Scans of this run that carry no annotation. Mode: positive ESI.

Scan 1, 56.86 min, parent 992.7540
650.7695:72 663.9805:24 668.6928:999 792.0946:22 830.7638:415 856.5789:58 907.7007:35 957.8220:21 971.1096:27 974.8193:123 975.7730:77

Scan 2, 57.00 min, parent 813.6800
184.0028:999 185.0383:21 265.2133:21 620.7054:24 627.5667:50 628.5344:518 630.6383:60 631.6443:210 632.6485:441 633.6387:418 634.6436:44 635.6684:42 648.7269:23 649.6787:90 650.6377:203 651.6702:223 715.5734:24 753.6424:73 754.5952:88 755.6223:21 757.4749:34 795.6941:252

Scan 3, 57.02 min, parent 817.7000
184.0221:929 185.0166:186 186.0653:49 632.6106:125 654.6729:155 655.6713:999 758.6324:68 759.5829:54 798.7465:25 799.7227:99

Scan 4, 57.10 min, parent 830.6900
184.0092:999 184.9953:169 186.0115:33 631.4968:30 645.6367:35 668.6592:140 689.6649:111 771.5107:81 772.5807:24 787.5851:155 788.6301:39 812.6532:204

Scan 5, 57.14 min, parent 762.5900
184.0425:999 185.0232:215 186.0201:70 577.5396:124 621.6239:63 762.5837:22

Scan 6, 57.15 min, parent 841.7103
184.0099:999 184.7994:27 339.9515:40 656.6042:117 717.7172:51 781.6846:23 782.6005:21 823.7459:315 841.7004:22

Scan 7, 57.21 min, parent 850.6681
166.0087:11 167.8102:8 184.0723:194 194.1407:9 222.8049:10 266.9979:10 288.9905:11 403.4500:9 492.0457:9 850.6697:999

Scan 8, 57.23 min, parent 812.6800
118.8474:30 184.0724:669 207.9958:42 217.8445:37 252.2679:174 253.2707:152 254.2776:34 264.2672:999 265.2706:909 266.2735:230 275.1441:37 282.2722:50 283.2789:49 298.3443:31 340.8430:26 438.7697:30 466.2840:29 543.0281:37 604.3483:39 611.4632:30 620.6121:42 631.6154:38 632.6211:154 634.6355:95 688.5237:27

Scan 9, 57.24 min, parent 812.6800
184.0283:35 264.2318:30 265.2406:27 619.6914:35 620.7039:53 627.5773:132 630.6956:165 631.6944:552 632.6711:999 633.6783:69 634.6567:93 648.6709:62 649.6821:247 650.6674:437 753.5941:29 794.7074:23

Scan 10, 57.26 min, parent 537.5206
113.1547:56 123.1017:41 127.0287:113 137.1629:33 141.0533:165 151.1163:41 155.0998:220 165.1585:24 169.2000:172 179.0983:26 183.1626:83 221.1736:30 225.1923:367 239.1855:136 253.2877:29 257.2275:47 263.2406:232 270.2757:34 281.1974:999 282.0995:88 283.1440:41 297.2628:301 299.3610:37 309.2885:39 313.2708:31 481.3801:23 504.0856:209 505.1207:60 518.7944:75 520.0684:849 521.1111:125 537.5245:318

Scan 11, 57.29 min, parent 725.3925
266.3246:22 333.3137:219 340.0023:173 351.3171:999 361.2719:248 362.2620:296 364.2490:976 365.2435:824 584.5401:29 600.5143:24 601.5912:54 627.6147:65 651.5414:22 666.4984:323 669.5102:219 681.6075:49 682.4871:62 707.5537:549 708.3957:523

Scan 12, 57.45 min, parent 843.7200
184.0165:999 185.0184:236 186.0124:74 459.2405:43 505.2493:80 506.3054:25 658.6430:43 681.7024:47 784.6164:38 785.6018:43 824.9316:74 825.7267:347

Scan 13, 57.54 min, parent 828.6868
184.0061:406 629.6038:21 648.7092:29 687.6559:999 688.3067:35 810.6979:222

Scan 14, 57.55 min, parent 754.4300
339.9948:202 341.0592:58 361.3651:117 362.3739:335 363.2597:63 364.2527:25 379.3707:340 380.3840:999 392.2941:238 393.3062:68 394.3489:25 571.5381:23 613.5809:91 695.4691:127 710.6340:27 711.6004:39 735.9776:37 737.2773:573

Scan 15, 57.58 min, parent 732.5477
183.9986:999 313.2320:34 341.2870:57 364.2471:126 369.3231:34 392.2696:243 393.2564:51 394.2808:30 420.3063:187 591.5886:112 714.5468:100

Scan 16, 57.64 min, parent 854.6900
184.0093:999 184.9688:81 655.5854:49 713.6812:242 794.6116:67 795.6857:53 854.6901:43

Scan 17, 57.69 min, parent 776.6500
183.9920:999 184.9998:85 185.9894:24 385.2341:138 387.2738:36 390.2253:83 392.2677:425 577.5492:43 591.5571:174 635.5670:61 652.6224:25 733.6066:24 758.5397:80 776.6577:33

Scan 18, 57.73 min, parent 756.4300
184.0998:88 340.0803:42 341.0753:61 341.9664:164 343.0224:52 362.3494:324 363.3798:84 364.3411:104 367.3882:44 379.3796:324 380.3710:999 381.3786:286 382.3684:259 390.3095:114 392.2722:77 393.3726:29 418.3411:49 420.3686:83 483.3515:25 573.5557:30 615.6447:61 697.5764:191 738.7296:201 739.4201:549

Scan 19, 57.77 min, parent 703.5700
184.0082:999 339.2439:52 340.3441:58 364.2328:205 365.2191:171 685.5666:221

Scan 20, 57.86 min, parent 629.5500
145.0110:24 163.0708:30 173.0894:25 175.0757:21 189.0856:24 201.1013:29 203.1589:28 205.1435:23 262.2125:20 264.2416:136 267.2669:39 269.2024:21 270.1717:29 271.2230:96 289.2138:69 327.2649:24 341.2970:999 342.2860:427 343.2740:232 345.2418:222 555.5968:33 573.5234:31 611.6079:67 612.6301:72

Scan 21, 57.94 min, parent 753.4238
339.9985:170 361.3751:289 379.3627:999 735.5930:42 736.3904:364

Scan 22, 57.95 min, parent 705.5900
184.0205:999 185.0031:54 453.1916:59 579.3863:569 580.3613:25 687.5794:96

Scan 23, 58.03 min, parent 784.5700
184.0287:999 185.0264:33 337.2876:52 339.2711:40 364.2403:21 365.2994:31 390.2807:256 392.2817:623 393.3417:245 395.3318:83 418.3325:30 420.3725:137 446.3501:238 448.3814:301 474.4692:45 599.6441:48 600.5811:34 601.5294:69 630.6895:22 643.5828:140 724.5854:131 725.5374:485 766.6547:232 767.5535:22

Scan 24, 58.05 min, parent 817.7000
184.0381:999 185.0361:239 186.0274:69 798.7469:106 799.7455:234

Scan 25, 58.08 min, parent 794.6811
124.9993:22 184.0723:468 252.2671:126 264.2672:999 282.2776:105 368.3866:28

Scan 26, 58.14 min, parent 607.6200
266.2585:200 267.2552:148 284.2544:47 285.2684:36 340.3579:27 341.3336:29 495.2611:29 551.3438:324 552.3125:29 588.8132:25 589.6476:999 590.6290:30

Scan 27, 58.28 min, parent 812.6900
184.0723:999 185.0760:43 186.0757:23 207.9969:102 264.2667:98 265.2704:52 341.3025:55 627.5316:39 650.6409:132 700.4193:32 756.4771:25

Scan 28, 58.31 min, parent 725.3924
333.3268:176 339.9899:150 351.3169:747 361.2602:241 362.2432:295 364.2528:999 365.2509:770 601.6427:55 627.5792:64 666.5142:461 669.5544:104 681.6006:29 682.5515:53 707.5892:404 708.3623:463

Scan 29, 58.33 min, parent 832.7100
184.0387:48 281.0266:39 355.0517:139 356.0710:35 503.1237:25 668.7289:115 669.7192:288 670.6824:999 671.3547:44 773.5455:22 814.7134:26

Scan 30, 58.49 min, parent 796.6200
184.0173:999 184.9642:49 264.2350:191 265.2473:161 266.2256:20 292.2578:77 293.2564:61 459.2462:94 509.5416:24 523.4577:120 537.5275:66 551.5603:64 603.6285:41 604.6952:22 613.5897:40 614.6482:101 615.6519:543 616.6656:433 617.6686:70 618.6915:53 632.7797:34 633.6954:155 634.6328:143 655.5716:559 736.5618:29 737.5793:567 738.5827:66 753.5952:31 763.5610:32 778.5473:37 779.6160:67 796.6310:138

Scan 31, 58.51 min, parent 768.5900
184.0286:280 627.5553:999 628.3013:35 709.5188:157

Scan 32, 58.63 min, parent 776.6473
184.0141:999 184.8620:49 385.2559:73 390.2655:54 392.2808:196 577.5137:30 591.5627:105 635.6167:70 758.5958:50

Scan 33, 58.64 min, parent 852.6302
95.0851:36 119.0851:24 133.1003:24 184.0724:999 203.1783:30 425.3961:204 711.6240:106

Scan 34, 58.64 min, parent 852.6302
184.0147:43 711.6406:999 712.2458:26

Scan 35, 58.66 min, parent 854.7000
184.0365:385 655.5989:30 711.6797:54 712.7159:123 713.6810:999 794.6605:75 795.6271:98 796.6906:20

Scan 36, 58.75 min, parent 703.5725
184.0155:999 339.2737:39 340.3569:45 364.2311:177 365.2380:181 497.3195:110 498.3247:27 685.6088:191

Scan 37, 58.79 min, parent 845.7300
183.9853:999 184.9637:209 185.9933:47 507.2205:22 660.6880:103 785.6193:24 786.5974:33 826.7500:42 827.7738:132

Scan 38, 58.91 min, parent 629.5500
145.0940:26 163.0516:22 175.0862:27 187.1341:23 189.1415:30 201.1992:25 203.0980:31 264.2303:71 267.2081:52 270.2644:25 271.2012:93 289.2127:68 327.2626:31 341.2893:999 342.2774:389 343.2913:229 345.2682:244 555.5692:48 573.5123:22 611.5854:57 612.5314:47

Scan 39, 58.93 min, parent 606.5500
135.0579:49 137.0339:40 149.0611:37 151.1405:40 163.1656:27 165.1344:35 166.1953:26 173.0788:23 177.1164:25 191.1924:24 247.2745:136 248.2240:95 265.2266:605 266.2408:729 267.2245:295 268.2284:146 284.2679:118 285.2327:26 321.2484:123 322.2847:84 323.3229:23 326.3226:26 340.3243:210 341.3404:63 342.2876:43 495.2958:25 531.5626:30 532.5981:110 550.5862:79 551.3823:273 588.6401:999 589.5527:106 597.9124:55

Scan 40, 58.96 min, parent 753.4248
339.9509:159 361.3353:433 362.2504:156 364.2626:75 365.2370:64 379.3548:999 389.3635:21 390.2997:43 392.2746:594 393.2903:519 612.5135:83 629.6315:30 697.6385:54 709.5222:56 710.5303:60 734.6834:26 735.7552:331 736.4572:250

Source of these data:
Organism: Homo sapiens
Mass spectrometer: LTQ Orbitrap Velos
Preparation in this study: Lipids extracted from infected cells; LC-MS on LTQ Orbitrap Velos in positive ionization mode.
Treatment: mock infection
Material: cells
Method: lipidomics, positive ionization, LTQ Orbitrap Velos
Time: 36 h post-infection
Dose: MOI 5
Strain: 2B4
Project: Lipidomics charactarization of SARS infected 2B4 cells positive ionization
